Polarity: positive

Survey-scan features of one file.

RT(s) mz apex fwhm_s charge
984 569.449 6.3e1 5 -
985 523.481 1.6e2 3 -
985 530.448 1.3e2 5 -
985 455.386 1.3e2 11 -
985 465.401 1.2e2 6 -
985 516.439 1.2e2 19 -
985 545.467 1.1e2 8 -
985 436.378 1.0e2 4 -
985 686.618 9.7e1 3 -
985 488.409 9.5e1 6 -
985 703.534 8.6e1 4 -
985 540.435 8.6e1 3 -
985 368.308 6.6e1 10 -
985 717.562 6.5e1 6 -
985 457.346 6.3e1 9 -
985 853.558 6.0e1 6 -
985 355.297 6.0e1 16 -
985 625.636 5.8e1 7 -
985 610.172 5.5e1 5 -
985 511.382 4.8e1 4 -
985 644.592 1.5e2 24 -
985 584.490 1.4e2 6 -
985 491.415 1.3e2 11 -
985 684.577 1.2e2 5 -
985 668.601 1.2e2 4 -
985 616.452 9.2e1 16 -
985 846.638 7.0e1 6 -
985 273.166 6.7e1 5 -
985 434.361 6.5e1 3 -
985 630.460 5.7e1 4 -
986 615.512 1.5e2 5 -
986 617.555 1.4e2 4 -
986 519.454 1.3e2 27 -
986 543.438 1.2e2 18 -
986 497.472 1.1e2 4 -
986 512.402 1.0e2 4 -
986 273.170 6.9e1 8 -
986 354.285 6.7e1 11 -
986 651.651 6.4e1 5 -
986 795.546 6.1e1 4 -
986 577.388 5.4e1 3 -
986 420.354 5.2e1 11 -
986 428.415 4.2e1 4 -
986 391.288 1.0e2 4 -
986 802.603 7.9e1 8 1
986 533.354 6.2e1 6 -
986 405.314 4.1e1 8 -
987 664.647 1.3e2 5 -
987 490.429 1.2e2 5 -
987 698.601 1.0e2 9 -
987 623.608 9.8e1 4 -
987 758.585 8.8e1 10 -
987 458.355 4.7e1 5 -
987 507.463 1.4e2 5 -
987 621.599 1.1e2 9 -
987 674.639 1.1e2 17 -
987 513.408 1.0e2 16 -
987 633.599 1.0e2 4 -
987 448.375 9.4e1 9 -
987 678.677 9.1e1 5 -
987 682.608 8.5e1 6 -
987 694.665 8.4e1 6 -
987 683.587 6.4e1 6 -
987 527.529 6.2e1 4 -
987 687.640 4.7e1 7 -
987 675.499 3.8e1 3 -
988 396.329 1.5e2 4 -
988 670.569 1.4e2 4 -
988 643.549 1.1e2 11 -
988 688.643 1.0e2 4 -
988 499.496 5.8e1 6 -
988 760.574 5.2e1 5 -
988 652.647 9.1e1 10 -
988 659.508 7.9e1 6 -
988 397.336 7.8e1 4 -
988 790.583 7.6e1 4 -
988 680.682 7.3e1 4 -
988 765.511 7.2e1 6 -
988 514.527 5.5e1 8 -
988 730.690 5.3e1 6 -
988 674.499 5.2e1 4 -
988 458.365 4.6e1 4 -
988 284.293 4.1e1 4 -
988 755.610 4.0e1 4 -
988 336.290 3.8e1 3 -
989 662.626 1.4e2 5 -
989 488.404 1.0e2 10 -
989 647.609 9.4e1 6 -
989 597.484 7.4e1 11 -
989 381.322 6.4e1 4 -
989 313.236 5.6e1 5 -
989 369.313 5.2e1 7 -
989 607.581 1.4e2 6 -
989 509.478 1.4e2 5 -
989 425.368 1.0e2 11 -
989 366.318 9.3e1 3 -
989 686.637 7.7e1 4 -
989 716.556 6.9e1 5 -
989 556.577 6.1e1 10 -
989 389.283 5.5e1 18 -
989 707.479 4.9e1 5 -
989 486.486 4.8e1 6 -
989 338.333 4.3e1 6 -
989 927.243 4.1e1 5 -
990 539.521 1.5e2 10 -
990 705.502 1.5e2 4 1
990 650.638 1.5e2 17 -
990 547.474 1.4e2 5 -
990 631.583 1.2e2 14 -
990 497.477 9.9e1 5 -
990 625.506 7.0e1 4 -
990 597.593 6.4e1 3 -
990 434.364 6.2e1 8 -
990 621.588 1.5e2 6 -
990 705.511 1.5e2 9 -
990 478.424 1.4e2 10 -
990 658.609 1.2e2 10 -
990 477.409 1.1e2 8 -
990 647.594 1.1e2 5 -
990 393.317 8.0e1 9 -
990 429.313 6.9e1 3 -
990 513.511 6.8e1 10 -
990 665.654 6.5e1 4 -
990 365.289 4.9e1 7 -
991 438.383 1.5e2 16 -
991 530.453 1.3e2 6 -
991 423.353 1.2e2 24 -
991 658.620 9.5e1 8 -
991 527.534 7.4e1 4 -
991 732.712 3.8e1 4 -
991 543.438 1.1e2 6 -
991 649.627 8.9e1 12 -
991 394.338 7.0e1 11 -
991 456.442 6.3e1 4 -
991 692.685 6.3e1 6 -
991 925.249 5.6e1 9 1
991 419.325 5.5e1 4 -
991 716.679 5.4e1 10 -
991 689.660 4.7e1 5 -
991 418.329 3.4e1 3 -
992 589.538 1.5e2 9 -
992 624.625 1.2e2 9 -
992 645.596 9.0e1 8 -
992 469.435 8.6e1 4 -
992 672.514 6.4e1 3 -
992 403.297 5.7e1 4 -
992 924.245 5.2e1 10 -
992 661.488 1.4e2 5 -
992 595.575 1.4e2 3 -
992 619.582 1.4e2 17 -
992 450.392 1.3e2 4 -
992 598.511 1.2e2 3 -
992 735.434 1.1e2 5 1
992 500.408 7.2e1 11 -
992 645.484 4.6e1 5 -
992 926.241 4.3e1 3 -
992 761.575 4.2e1 4 -
993 438.388 1.4e2 10 -
993 545.465 1.2e2 5 -
993 651.642 7.2e1 4 -
993 426.393 6.4e1 3 -
993 767.489 3.9e1 3 -
993 627.523 1.3e2 5 -
993 654.589 1.2e2 5 -
993 676.649 1.2e2 17 -
993 672.614 1.1e2 3 -
993 703.542 9.8e1 8 -
993 699.586 8.5e1 5 -
993 597.602 7.6e1 3 -
993 377.297 7.4e1 6 -
993 345.240 4.3e1 3 -
993 406.343 4.1e1 6 -
994 617.461 1.5e2 6 -
994 640.567 1.4e2 9 -
994 512.404 1.4e2 12 -
994 461.373 1.1e2 25 -
994 582.484 1.1e2 3 -
994 473.368 1.1e2 7 -
994 273.167 7.8e1 10 -
994 661.626 6.8e1 5 -
994 291.253 5.5e1 37 -
994 603.543 1.5e2 12 -
994 601.507 1.5e2 4 -
994 642.574 1.4e2 13 -
994 415.299 8.5e1 18 -
994 666.568 6.0e1 3 -
994 392.303 5.9e1 5 -
994 313.237 5.8e1 5 -
994 371.283 5.7e1 3 -
994 352.297 5.1e1 3 -
994 763.526 4.7e1 4 -
994 458.359 4.1e1 3 -
994 655.205 3.9e1 3 -
995 669.189 1.5e2 4 1
995 454.432 8.5e1 6 -
995 666.671 8.5e1 10 -
995 399.296 6.5e1 4 -
995 570.587 5.8e1 16 -
995 665.556 5.6e1 6 -
995 444.341 5.4e1 7 -
995 654.193 5.1e1 4 -
995 767.625 4.6e1 5 -
995 772.594 4.4e1 11 -
995 497.469 1.0e2 11 -
995 664.658 1.0e2 12 -
995 690.662 9.8e1 8 -
995 665.659 7.1e1 5 -
995 637.634 6.9e1 4 -
995 611.631 5.7e1 4 -
995 542.562 4.7e1 6 -
995 627.179 4.5e1 3 -
996 491.414 1.4e2 16 -
996 571.469 1.4e2 17 -
996 654.572 1.2e2 6 -
996 672.623 1.0e2 3 -
996 713.591 8.0e1 5 -
996 471.355 7.1e1 9 -
996 663.647 7.0e1 4 -
996 679.664 5.7e1 5 -
997 662.629 1.5e2 6 -
997 642.563 1.5e2 4 -
997 547.484 1.4e2 3 -
997 379.298 1.4e2 5 -
997 595.585 1.3e2 7 -
997 561.507 1.2e2 6 -
997 746.567 1.1e2 2 -
997 647.603 9.2e1 5 -
997 555.454 8.9e1 8 -
997 703.526 7.2e1 5 -
997 102.092 6.4e1 3 -
997 705.672 6.4e1 4 -
997 428.407 4.4e1 5 -
997 345.244 4.1e1 4 -
997 195.123 3.4e1 4 -
997 614.175 1.4e2 6 -
997 633.575 1.3e2 4 -
997 503.412 1.2e2 3 -
997 649.613 1.1e2 5 -
997 463.393 1.1e2 4 -
997 543.446 1.0e2 6 -
997 583.483 8.9e1 6 -
997 470.460 7.9e1 6 -
997 661.640 5.5e1 5 -
997 427.386 5.2e1 3 -
997 472.371 5.1e1 4 -
997 921.699 3.7e1 4 -
998 628.557 1.5e2 3 -
998 584.494 1.4e2 9 -
998 684.592 1.4e2 4 -
998 465.402 1.3e2 7 -
998 449.375 1.2e2 74 -
998 641.539 1.0e2 10 -
998 486.387 1.0e2 11 -
998 682.604 9.1e1 6 -
998 460.368 7.4e1 5 -
998 639.520 7.4e1 7 -
998 514.520 5.5e1 3 -
998 103.959 4.6e1 23 -
998 756.600 4.1e1 2 -
998 466.423 1.6e2 24 -
998 615.519 1.6e2 6 -
998 436.382 1.5e2 35 -
998 575.517 1.3e2 8 -
998 599.504 1.2e2 9 -
998 381.319 7.1e1 16 -
998 513.509 6.1e1 7 -
998 556.567 6.0e1 6 -
998 420.356 6.0e1 16 -
998 749.523 5.4e1 4 -
998 497.376 4.3e1 7 -
998 500.511 4.3e1 6 -
998 837.603 4.2e1 4 -
999 450.398 1.5e2 25 -
999 481.428 1.4e2 6 -
999 559.480 1.2e2 7 -
999 501.401 1.1e2 16 -
999 448.379 1.1e2 9 -
999 688.650 1.0e2 13 -
999 443.335 8.9e1 8 -
999 750.521 7.1e1 5 -
999 706.693 6.5e1 5 -
999 556.578 5.5e1 10 -
999 353.293 4.6e1 11 -
999 486.500 4.1e1 7 -
999 655.559 9.2e1 5 -
999 540.435 8.2e1 8 -
999 409.348 5.6e1 7 -
1000 610.606 1.4e2 6 -
1000 465.410 1.2e2 3 -
1000 261.148 1.1e2 4 -
1000 397.337 9.6e1 6 -
1000 102.086 7.9e1 4 -
1000 554.449 6.2e1 4 -
1000 442.342 5.5e1 5 -
1000 355.290 5.4e1 11 -
1000 542.438 1.6e2 4 -
1000 556.447 1.4e2 7 -
1000 453.407 1.0e2 11 -
1000 609.604 1.0e2 3 -
1000 623.621 8.9e1 6 -
1000 744.567 7.8e1 5 -
1000 677.651 6.7e1 4 -
1000 791.601 5.4e1 3 -
1000 687.545 5.2e1 5 -
1000 768.649 5.2e1 4 -
1000 730.691 5.0e1 3 -
1000 398.361 4.6e1 5 -
1001 533.465 1.3e2 6 -
1001 468.445 1.3e2 5 -
1001 447.351 1.3e2 6 -
1001 672.623 1.2e2 8 -
1001 531.446 1.2e2 4 -
1001 394.326 1.0e2 4 -
1001 663.639 6.7e1 7 -
1001 672.510 5.9e1 8 -
1001 402.295 5.1e1 6 -
1001 639.646 4.6e1 5 -
1001 467.422 1.2e2 33 -
1001 439.385 1.0e2 16 -
1001 514.429 8.8e1 21 -
1001 313.234 5.1e1 3 -
1001 499.503 4.3e1 3 -
1001 732.546 3.8e1 4 -
1002 539.516 1.5e2 6 -
1002 530.450 1.4e2 5 -
1002 495.457 1.3e2 38 -
1002 517.436 1.2e2 11 -
1002 623.608 1.0e2 3 -
1002 647.612 9.1e1 4 -
1002 527.533 6.6e1 8 -
1002 377.295 6.6e1 9 -
1002 795.538 4.5e1 5 -
1002 349.291 4.5e1 7 -
1002 732.704 3.5e1 4 -
1002 521.467 1.4e2 4 -
1002 357.260 1.2e2 42 -
1002 545.464 1.1e2 4 -
1002 422.362 9.4e1 3 -
1002 631.585 9.3e1 7 -
1002 696.605 7.9e1 3 -
1002 673.619 6.0e1 5 -
1003 476.407 1.1e2 10 -
1003 671.570 9.8e1 3 -
1003 610.512 8.2e1 6 -
1003 639.538 8.2e1 9 -
1003 555.443 7.5e1 7 -
1003 661.495 7.3e1 5 -
1003 460.380 6.3e1 5 -
1003 706.511 3.9e1 3 -
1003 561.501 1.3e2 4 -
1003 598.507 1.2e2 7 -
1003 726.617 9.6e1 13 -
1003 366.312 8.6e1 14 -
1003 273.166 8.4e1 7 -
1003 217.109 6.4e1 5 -
1003 614.181 4.9e1 3 -
1004 466.429 1.4e2 6 -
1004 654.594 1.3e2 5 -
1004 357.260 1.1e2 5 -
1004 599.517 1.1e2 3 -
1004 690.662 9.4e1 5 -
1004 688.661 9.4e1 10 -
1004 415.295 9.1e1 13 -
1004 541.440 8.3e1 3 -
1004 710.619 7.2e1 8 -
1004 102.092 5.3e1 9 -
1004 458.351 4.9e1 6 -
1004 816.611 3.8e1 5 -
1004 547.482 1.4e2 5 -
1004 609.597 1.4e2 9 -
1004 465.403 1.2e2 2 -
1004 599.495 1.2e2 6 -
1004 674.633 1.1e2 4 -
1004 685.582 1.1e2 6 -
1004 457.348 6.7e1 3 -
1004 718.690 6.0e1 4 -
1004 444.347 5.9e1 10 -
1004 751.500 5.6e1 4 -
1004 653.659 5.4e1 12 -
1004 731.556 4.9e1 5 -
1004 442.426 4.5e1 5 -
1004 483.365 4.2e1 5 -
1004 432.351 4.1e1 6 -
1005 448.373 8.8e1 16 -
1005 489.337 8.3e1 11 -
1005 610.503 7.9e1 4 -
1005 167.038 4.2e1 4 -
1005 530.446 1.5e2 3 -
1005 603.533 1.5e2 4 -
1005 613.516 1.4e2 11 -
1005 555.452 9.2e1 4 -
1005 394.331 9.0e1 4 -
1005 470.458 8.6e1 5 -
1005 596.495 8.1e1 4 -
1005 485.483 3.8e1 5 -
1006 571.469 1.6e2 5 -
1006 621.602 1.3e2 6 -
1006 540.425 7.7e1 4 -
1006 555.552 7.6e1 4 -
1006 705.682 5.7e1 8 -
